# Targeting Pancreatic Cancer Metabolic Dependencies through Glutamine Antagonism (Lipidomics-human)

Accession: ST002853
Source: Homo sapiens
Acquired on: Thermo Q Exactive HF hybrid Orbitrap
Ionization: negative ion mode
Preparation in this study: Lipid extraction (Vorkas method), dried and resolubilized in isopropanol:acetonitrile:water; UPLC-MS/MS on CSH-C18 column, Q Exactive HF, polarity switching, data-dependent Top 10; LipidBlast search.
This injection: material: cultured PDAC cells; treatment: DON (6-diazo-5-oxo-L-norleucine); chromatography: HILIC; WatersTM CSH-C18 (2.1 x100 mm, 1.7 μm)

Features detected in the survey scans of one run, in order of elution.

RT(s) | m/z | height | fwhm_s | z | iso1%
490 | 203.082 | 3.5e6 | 17 | 1 | 10
490 | 107.035 | 1.9e5 | 9 | - | -
491 | 232.924 | 2.0e5 | 33 | - | -
491 | 99.924 | 1.3e5 | 5 | - | -
494 | 194.905 | 1.9e6 | 44 | - | -
494 | 225.064 | 2.3e5 | 17 | - | -
496 | 155.045 | 2.0e5 | 13 | - | -
500 | 172.957 | 1.5e6 | 41 | - | -
502 | 195.905 | 2.2e5 | 35 | - | -
505 | 242.078 | 4.8e5 | 14 | 1 | 4
505 | 95.979 | 1.7e5 | 154 | - | -
507 | 105.935 | 1.8e5 | 50 | - | -
509 | 151.025 | 4.3e5 | 15 | 1 | 2
511 | 154.946 | 7.4e5 | 36 | - | -
511 | 170.056 | 2.5e5 | 10 | 1 | 2
511 | 156.942 | 2.1e5 | 24 | - | -
513 | 310.035 | 3.5e5 | 15 | 1 | 9
522 | 118.917 | 2.0e5 | 24 | - | -
528 | 165.027 | 7.2e5 | 20 | - | -
528 | 351.013 | 1.8e5 | 28 | - | -
528 | 233.013 | 1.8e5 | 13 | 1 | 7
528 | 97.039 | 1.6e5 | 17 | - | -
528 | 101.034 | 1.4e5 | 15 | - | -
529 | 296.073 | 6.2e6 | 24 | - | -
529 | 87.055 | 4.9e5 | 17 | - | -
529 | 255.059 | 4.8e5 | 19 | 1 | 6
529 | 84.008 | 1.6e5 | 19 | - | -
531 | 143.045 | 1.9e7 | 20 | 1 | 5
531 | 233.077 | 1.2e7 | 20 | 1 | 8
531 | 125.034 | 2.8e6 | 19 | 1 | 2
531 | 115.050 | 2.2e6 | 19 | 1 | 2
531 | 271.051 | 2.2e5 | 21 | 1 | 8
533 | 269.054 | 1.1e6 | 21 | - | -
533 | 297.076 | 3.7e5 | 21 | - | -
535 | 233.142 | 1.8e5 | 16 | - | -
535 | 233.014 | 1.5e5 | 17 | - | -
536 | 106.040 | 3.2e5 | 5 | - | -
536 | 116.093 | 1.4e5 | 11 | - | -
540 | 116.070 | 8.9e6 | 15 | 1 | 4
540 | 122.084 | 1.4e6 | 16 | - | -
547 | 105.018 | 1.5e5 | 12 | - | -
547 | 123.901 | 1.3e5 | 71 | - | -
554 | 114.055 | 4.0e6 | 16 | 1 | 3
554 | 120.069 | 8.9e5 | 14 | - | -
557 | 283.068 | 3.7e5 | 16 | 1 | 6
562 | 106.040 | 2.8e5 | 5 | - | -
566 | 287.052 | 2.2e6 | 13 | 1 | 6
566 | 232.924 | 1.5e5 | 35 | - | -
568 | 111.019 | 1.3e6 | 13 | 1 | 1
568 | 383.122 | 8.1e5 | 12 | 1 | 12
568 | 354.031 | 4.4e5 | 14 | 1 | 8
568 | 180.109 | 2.6e5 | 14 | 1 | 9
568 | 180.021 | 2.2e5 | 10 | 1 | 11
570 | 180.066 | 1.6e7 | 16 | 1 | 10
570 | 190.093 | 3.5e6 | 14 | - | -
570 | 194.905 | 3.2e6 | 38 | - | -
570 | 272.882 | 2.5e5 | 30 | - | -
571 | 116.927 | 4.0e6 | 85 | - | -
571 | 202.048 | 8.0e5 | 21 | 1 | 5
571 | 265.043 | 2.2e5 | 13 | 1 | 9
571 | 393.148 | 2.1e5 | 14 | 1 | 11
571 | 217.991 | 1.7e5 | 12 | - | -
571 | 236.023 | 1.5e5 | 19 | 1 | 9
573 | 135.029 | 1.3e6 | 15 | 1 | 1
575 | 106.040 | 3.3e5 | 5 | - | -
579 | 172.957 | 1.6e6 | 51 | - | -
579 | 118.917 | 2.6e5 | 21 | - | -
580 | 154.946 | 7.1e5 | 50 | - | -
580 | 195.905 | 4.0e5 | 34 | - | -
584 | 245.043 | 1.4e6 | 12 | 1 | 3
586 | 211.001 | 3.0e6 | 12 | 1 | 3
586 | 156.942 | 1.6e5 | 21 | - | -
587 | 117.927 | 4.2e5 | 37 | 1 | 4
593 | 113.023 | 1.3e5 | 11 | - | -
595 | 123.901 | 3.7e5 | 12 | - | -
595 | 71.013 | 2.4e5 | 12 | - | -
595 | 89.023 | 1.7e5 | 30 | - | -
597 | 176.825 | 9.7e5 | 5 | - | -
599 | 170.872 | 3.4e5 | 11 | - | -
599 | 172.788 | 2.3e5 | 14 | - | -
599 | 170.791 | 2.1e5 | 10 | - | -
599 | 168.795 | 1.8e5 | 13 | - | -
600 | 169.833 | 8.5e5 | 9 | - | -
600 | 167.836 | 7.2e5 | 9 | - | -
600 | 171.830 | 1.7e5 | 9 | - | -
602 | 134.865 | 4.4e5 | 6 | - | -
602 | 172.789 | 1.7e5 | 6 | - | -
603 | 216.780 | 2.9e5 | 10 | 1 | 5
605 | 214.782 | 3.6e5 | 8 | - | -
605 | 134.922 | 2.4e5 | 7 | - | -
605 | 174.869 | 1.5e5 | 8 | - | -
605 | 212.785 | 1.4e5 | 9 | - | -
607 | 215.032 | 4.3e6 | 16 | 1 | 3
607 | 134.864 | 5.2e5 | 25 | - | -
607 | 170.873 | 3.6e5 | 10 | - | -
607 | 179.055 | 2.7e5 | 21 | - | -
609 | 168.796 | 2.0e5 | 13 | - | -
609 | 78.918 | 1.8e5 | 12 | - | -
609 | 80.916 | 1.8e5 | 13 | - | -
609 | 319.005 | 1.6e5 | 9 | 1 | 18
